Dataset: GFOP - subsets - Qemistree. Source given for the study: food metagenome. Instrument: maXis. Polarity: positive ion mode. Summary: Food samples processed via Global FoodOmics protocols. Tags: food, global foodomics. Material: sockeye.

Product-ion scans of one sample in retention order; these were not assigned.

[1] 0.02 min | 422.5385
[167.021, 41]
[149.013, 92]
[131.000, 100]
[112.991, 32]

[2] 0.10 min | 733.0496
[644.015, 45]
[623.028, 17]
[622.026, 100]
[602.024, 11]
[377.018, 42]
[167.022, 7]
[149.012, 39]
[131.001, 38]

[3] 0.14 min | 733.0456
[645.017, 10]
[644.009, 63]
[623.031, 25]
[622.028, 100]
[377.017, 43]
[167.024, 17]
[149.011, 28]
[131.002, 28]

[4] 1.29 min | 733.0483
[644.014, 59]
[623.029, 11]
[622.031, 100]
[602.027, 19]
[397.025, 12]
[377.017, 35]
[167.024, 19]
[149.017, 17]
[131.002, 26]
[115.037, 17]

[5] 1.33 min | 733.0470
[644.014, 63]
[623.033, 15]
[622.031, 100]
[386.038, 8]
[377.014, 54]
[167.026, 14]
[149.012, 53]
[131.004, 15]

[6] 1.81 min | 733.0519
[644.011, 56]
[623.023, 15]
[622.031, 100]
[377.014, 58]
[149.009, 25]
[131.003, 21]

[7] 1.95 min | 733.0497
[645.022, 9]
[644.010, 47]
[623.038, 16]
[622.029, 100]
[602.018, 8]
[397.029, 9]
[377.018, 41]
[167.023, 16]
[149.012, 21]
[131.001, 29]

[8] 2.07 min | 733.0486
[644.008, 69]
[623.034, 22]
[622.030, 100]
[602.047, 13]
[377.016, 82]
[149.010, 35]
[131.003, 47]
[115.039, 10]

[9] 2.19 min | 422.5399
[276.999, 22]
[167.022, 19]
[149.012, 100]
[131.000, 77]

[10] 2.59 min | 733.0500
[644.008, 55]
[623.035, 30]
[622.030, 100]
[602.022, 20]
[377.014, 63]
[376.727, 12]
[167.019, 13]
[149.012, 61]
[131.001, 26]

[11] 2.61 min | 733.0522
[644.005, 75]
[623.033, 23]
[622.030, 100]
[603.031, 14]
[602.031, 21]
[386.013, 12]
[377.017, 45]
[167.023, 18]
[149.010, 50]
[131.002, 23]

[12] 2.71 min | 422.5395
[415.964, 22]
[167.026, 29]
[149.012, 89]
[131.002, 100]
[112.990, 21]

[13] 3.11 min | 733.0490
[645.024, 11]
[644.012, 63]
[623.031, 18]
[622.033, 100]
[602.028, 15]
[377.016, 54]
[167.023, 12]
[149.012, 32]
[131.001, 35]
[115.032, 10]

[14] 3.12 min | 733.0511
[644.012, 51]
[623.037, 12]
[622.028, 100]
[602.024, 16]
[377.019, 39]
[376.724, 8]
[149.014, 32]
[131.002, 32]

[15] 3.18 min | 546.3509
[546.350, 100]
[441.290, 8]
[440.286, 23]
[396.259, 34]
[353.232, 8]
[352.235, 38]
[308.206, 11]
[290.198, 12]
[246.161, 5]

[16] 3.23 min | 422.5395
[167.022, 19]
[149.012, 100]
[131.001, 79]
[112.994, 14]

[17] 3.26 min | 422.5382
[376.511, 27]
[308.490, 26]
[288.478, 22]
[167.020, 43]
[149.012, 65]
[131.000, 100]

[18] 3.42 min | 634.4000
[634.401, 100]
[528.335, 8]
[485.315, 4]
[484.312, 11]
[441.283, 7]
[440.285, 19]
[396.263, 12]
[352.236, 5]
[290.201, 3]
[246.168, 2]

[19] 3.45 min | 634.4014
[634.399, 100]
[528.343, 6]
[484.312, 20]
[441.286, 5]
[440.283, 19]
[396.258, 14]
[352.233, 11]
[334.224, 5]
[290.194, 5]
[246.168, 5]

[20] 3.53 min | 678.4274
[678.428, 100]
[572.363, 5]
[529.343, 4]
[528.341, 10]
[485.321, 5]
[484.311, 15]
[441.292, 3]
[440.284, 15]
[396.257, 9]
[290.199, 4]

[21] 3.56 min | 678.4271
[678.427, 100]
[622.014, 6]
[572.358, 5]
[528.337, 8]
[485.314, 9]
[484.306, 11]
[440.285, 12]
[396.256, 19]
[365.134, 6]
[352.237, 6]

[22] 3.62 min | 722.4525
[722.452, 100]
[573.376, 3]
[572.366, 7]
[529.341, 2]
[528.336, 15]
[484.311, 14]
[441.287, 3]
[440.288, 8]
[396.257, 3]
[290.198, 4]

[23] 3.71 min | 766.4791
[766.482, 100]
[622.025, 5]
[616.383, 6]
[573.367, 3]
[572.366, 10]
[529.344, 4]
[528.334, 13]
[484.315, 10]
[440.276, 5]
[396.259, 3]

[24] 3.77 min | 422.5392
[393.971, 14]
[351.963, 14]
[167.022, 33]
[149.010, 48]
[131.001, 100]
[98.972, 20]

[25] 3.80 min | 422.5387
[415.967, 17]
[393.974, 25]
[377.019, 19]
[167.024, 32]
[149.011, 98]
[131.002, 100]
[112.992, 26]
[56.965, 15]

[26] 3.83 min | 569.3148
[569.316, 100]

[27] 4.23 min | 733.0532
[644.010, 38]
[623.034, 14]
[622.030, 100]
[602.028, 13]
[377.020, 38]
[167.022, 12]
[149.010, 24]
[131.000, 18]

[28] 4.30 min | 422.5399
[393.974, 23]
[167.024, 35]
[149.011, 56]
[131.003, 100]
[98.974, 13]

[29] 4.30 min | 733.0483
[644.007, 47]
[623.032, 16]
[622.028, 100]
[602.019, 14]
[377.016, 62]
[149.012, 41]
[131.003, 41]

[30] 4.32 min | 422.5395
[287.959, 12]
[167.023, 27]
[149.012, 92]
[131.001, 100]

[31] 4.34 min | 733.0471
[644.010, 41]
[623.032, 13]
[622.030, 100]
[386.020, 9]
[377.014, 42]
[167.021, 16]
[149.015, 17]
[131.000, 21]

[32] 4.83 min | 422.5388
[415.975, 13]
[413.976, 13]
[393.969, 25]
[223.051, 12]
[167.021, 25]
[149.012, 80]
[131.001, 100]
[112.991, 19]
[98.977, 19]

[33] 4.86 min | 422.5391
[328.998, 11]
[298.989, 12]
[291.935, 11]
[167.022, 34]
[149.013, 74]
[131.001, 100]
[98.976, 16]

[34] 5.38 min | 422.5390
[169.013, 13]
[167.024, 28]
[149.011, 100]
[131.002, 68]
[112.991, 24]

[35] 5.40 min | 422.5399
[167.022, 29]
[149.010, 100]
[131.000, 58]
[100.990, 14]
[98.976, 15]

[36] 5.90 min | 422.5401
[287.946, 13]
[167.023, 32]
[149.012, 76]
[131.002, 100]
[112.989, 15]

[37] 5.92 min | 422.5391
[415.976, 11]
[393.974, 11]
[307.989, 11]
[167.025, 36]
[149.012, 78]
[131.001, 100]
[98.975, 17]

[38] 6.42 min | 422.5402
[358.290, 21]
[314.272, 46]
[270.243, 20]
[167.024, 19]
[149.013, 100]
[131.002, 63]

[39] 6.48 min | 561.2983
[506.238, 14]
[505.231, 60]
[381.239, 25]
[360.262, 11]
[359.257, 32]
[240.101, 18]
[146.981, 100]
[131.086, 10]
[104.107, 11]
[86.095, 10]

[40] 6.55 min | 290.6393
[198.968, 37]
[184.073, 100]
[180.958, 39]
[162.947, 32]
[154.942, 24]
[136.931, 39]
[131.001, 21]
[124.999, 27]
[112.992, 31]
[104.107, 54]

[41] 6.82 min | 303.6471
[216.980, 18]
[198.967, 18]
[184.074, 100]
[180.957, 23]
[162.947, 19]
[154.942, 18]
[136.931, 20]
[124.999, 25]
[112.991, 27]
[104.107, 44]

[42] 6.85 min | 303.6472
[198.968, 25]
[184.073, 100]
[180.958, 30]
[162.946, 15]
[136.931, 21]
[131.002, 16]
[125.000, 26]
[112.991, 21]
[104.107, 44]
[86.097, 16]

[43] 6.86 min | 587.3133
[587.315, 8]
[550.328, 10]
[532.253, 18]
[531.249, 100]
[503.189, 9]
[385.273, 7]
[367.193, 12]
[184.073, 9]
[146.982, 15]
[104.107, 50]

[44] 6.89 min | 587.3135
[558.015, 14]
[533.261, 8]
[532.253, 26]
[531.247, 100]
[505.201, 6]
[367.189, 6]
[313.276, 14]
[184.072, 15]
[146.982, 13]
[104.107, 38]

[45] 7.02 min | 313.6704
[228.979, 17]
[216.977, 14]
[184.074, 100]
[180.958, 19]
[149.059, 22]
[139.032, 20]
[131.001, 22]
[125.000, 18]
[112.989, 22]
[104.106, 24]

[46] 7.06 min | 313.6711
[216.979, 19]
[184.075, 100]
[180.965, 15]
[149.059, 71]
[149.013, 31]
[131.002, 41]
[124.999, 15]
[112.991, 31]
[105.032, 17]
[104.106, 47]

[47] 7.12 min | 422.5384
[342.273, 23]
[341.267, 100]
[149.012, 50]
[131.001, 57]

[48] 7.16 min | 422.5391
[415.970, 2]
[393.976, 2]
[323.313, 11]
[322.311, 100]
[167.024, 4]
[149.013, 6]
[144.099, 2]
[131.003, 7]
[85.029, 5]

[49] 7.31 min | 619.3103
[619.311, 100]
[558.016, 20]
[540.007, 63]
[477.989, 24]
[475.994, 15]
[455.987, 12]
[415.972, 9]
[413.976, 8]
[393.970, 12]
[331.953, 6]

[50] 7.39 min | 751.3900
[751.391, 100]
[748.406, 1]
[748.366, 1]
[651.456, 5]
[650.450, 4]
[649.442, 3]
[425.189, 1]
[184.075, 4]
[133.086, 1]

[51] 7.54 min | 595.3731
[595.373, 100]
[445.246, 3]
[218.107, 4]
[217.097, 4]
[195.111, 4]
[184.071, 3]

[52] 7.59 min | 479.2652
[400.313, 6]
[399.307, 17]
[342.310, 16]
[341.306, 100]
[310.311, 20]
[267.270, 2]
[216.063, 2]
[173.023, 3]
[155.012, 3]
[98.983, 3]

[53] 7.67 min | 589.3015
[589.299, 100]
[587.547, 1]
[573.404, 1]
[509.337, 1]
[470.360, 1]
[469.353, 4]
[306.277, 1]
[184.077, 1]
[142.937, 1]
[133.084, 1]

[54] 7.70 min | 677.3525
[677.352, 100]
[597.405, 1]
[577.411, 1]
[575.413, 1]
[558.419, 1]
[557.398, 1]
[365.129, 1]
[184.071, 2]

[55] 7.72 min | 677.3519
[677.352, 100]
[674.348, 1]
[577.422, 1]
[576.418, 1]
[575.411, 1]
[558.406, 1]
[557.399, 2]

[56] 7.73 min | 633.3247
[633.323, 100]
[341.173, 4]
[184.073, 14]
[177.111, 6]
[133.085, 10]
[89.059, 8]

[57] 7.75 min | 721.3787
[721.379, 100]
[641.485, 1]
[621.444, 3]
[620.446, 2]
[619.440, 2]
[601.433, 2]
[184.073, 1]
[177.115, 1]
[133.085, 1]
[89.060, 1]

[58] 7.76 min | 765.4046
[765.405, 100]
[717.951, 1]
[666.478, 1]
[665.475, 3]
[664.470, 3]
[663.464, 3]
[184.073, 3]
[177.115, 1]
[133.087, 1]
[89.060, 1]

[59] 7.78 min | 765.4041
[765.403, 100]
[717.953, 5]
[717.449, 6]
[665.469, 5]
[184.071, 17]
[133.085, 7]

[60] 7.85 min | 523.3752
[523.375, 100]
[509.356, 3]
[508.352, 4]
[479.310, 7]
[465.365, 3]
[464.357, 7]
[435.325, 12]
[341.303, 3]
[239.104, 3]
[184.073, 5]
